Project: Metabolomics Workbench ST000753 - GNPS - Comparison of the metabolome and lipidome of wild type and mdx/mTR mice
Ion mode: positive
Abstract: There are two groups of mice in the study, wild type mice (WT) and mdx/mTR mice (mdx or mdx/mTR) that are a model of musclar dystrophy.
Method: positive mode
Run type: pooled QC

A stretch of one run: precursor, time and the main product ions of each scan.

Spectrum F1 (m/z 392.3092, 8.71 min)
57.0731/0.02 71.0871/0.03
113.1307/0.03 121.0278/0.02
149.0228/1.00 150.0267/0.50
167.0332/0.14 168.0381/0.08
262.1494/0.03 279.1591/0.06
280.1638/0.10

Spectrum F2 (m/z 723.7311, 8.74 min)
59.0626/0.14 88.1128/0.03
424.3492/0.04 495.2653/0.09
551.3254/0.08 604.5274/0.04
607.3901/0.16 663.4518/1.00
664.4697/0.04 706.4966/0.18
723.7313/0.11

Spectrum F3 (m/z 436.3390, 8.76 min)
88.1133/0.05 149.0240/0.39
157.0882/0.06 167.0327/0.09
261.0426/0.09 279.1648/0.11
326.3463/0.05 354.3740/0.09
377.1263/0.30 391.2830/0.61
401.3122/0.29 419.2984/0.07
419.3776/0.14 436.3401/1.00

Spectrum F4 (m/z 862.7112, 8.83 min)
545.4579/0.03 547.4706/0.08
549.4830/0.03 571.4555/0.02
573.4893/0.24 575.5037/0.05
601.5157/0.02 802.4636/0.02
804.5408/0.02 804.5701/0.02
827.7094/0.34 845.7194/0.06
845.7564/0.03 862.7205/1.00

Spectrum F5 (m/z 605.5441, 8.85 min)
193.0464/0.02 223.0452/0.02
271.2173/0.01 279.1001/0.01
279.1201/0.01 335.1758/0.06
335.1956/0.01 343.0837/0.03
545.3149/0.01 573.5499/0.01
573.5735/0.01 587.5625/0.01
587.6105/0.02 605.5470/1.00

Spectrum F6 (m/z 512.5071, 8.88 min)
59.0667/0.01 88.1086/0.01
89.0590/0.03 256.2608/0.09
256.2714/0.02 283.2539/0.01
311.2961/0.01 327.2061/0.12
351.1337/0.03 495.3913/0.08
512.5037/1.00

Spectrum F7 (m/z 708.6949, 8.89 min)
59.0627/0.22 263.2357/0.02
265.2525/0.03 407.3143/0.13
409.3315/0.89 411.3466/0.32
435.3476/0.31 575.5028/0.36
603.5346/0.63 632.6379/0.08
650.6541/0.02 691.5856/0.04
708.6863/1.00

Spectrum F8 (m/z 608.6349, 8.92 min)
88.1110/0.02 177.1165/0.01
268.2950/0.17 286.3037/0.05
296.3343/0.01 340.3443/0.03
340.3635/0.06 548.5580/0.03
590.6151/0.17 590.6420/0.05
591.3543/0.05 591.5842/0.21
591.6138/0.12 608.6261/1.00

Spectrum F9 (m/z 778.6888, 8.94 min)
88.1120/0.08 184.0712/0.08
221.0466/0.18 461.2845/0.07
473.3355/0.26 491.3483/0.06
577.5099/0.07 637.5174/0.07
713.5767/0.10 725.6123/0.10
743.6169/1.00 743.6642/0.11
761.6198/0.13 761.6570/0.08

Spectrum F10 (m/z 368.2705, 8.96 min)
88.1130/1.00 89.1153/0.45
90.1169/0.08 102.0938/0.03
102.1261/0.02 199.9662/0.05
227.1931/0.02 323.3137/0.12
333.2850/0.04 351.2291/0.03
368.2676/0.91

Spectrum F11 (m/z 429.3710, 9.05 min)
59.0605/0.01 59.0641/0.01
81.0673/0.03 88.1182/0.01
137.0981/0.01 149.0896/0.03
159.1129/0.01 163.1042/0.01
165.0885/0.18 165.1130/0.02
373.3232/0.02 383.3295/0.02
429.3730/1.00

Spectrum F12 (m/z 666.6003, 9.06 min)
264.2700/0.13 265.2692/0.12
369.3485/0.33 551.5112/0.08
599.5815/0.06 609.3748/0.07
610.3949/0.14 630.6492/0.16
631.5510/0.09 631.6058/0.11
631.6307/0.09 648.6576/1.00
649.5991/0.09 649.6486/0.09
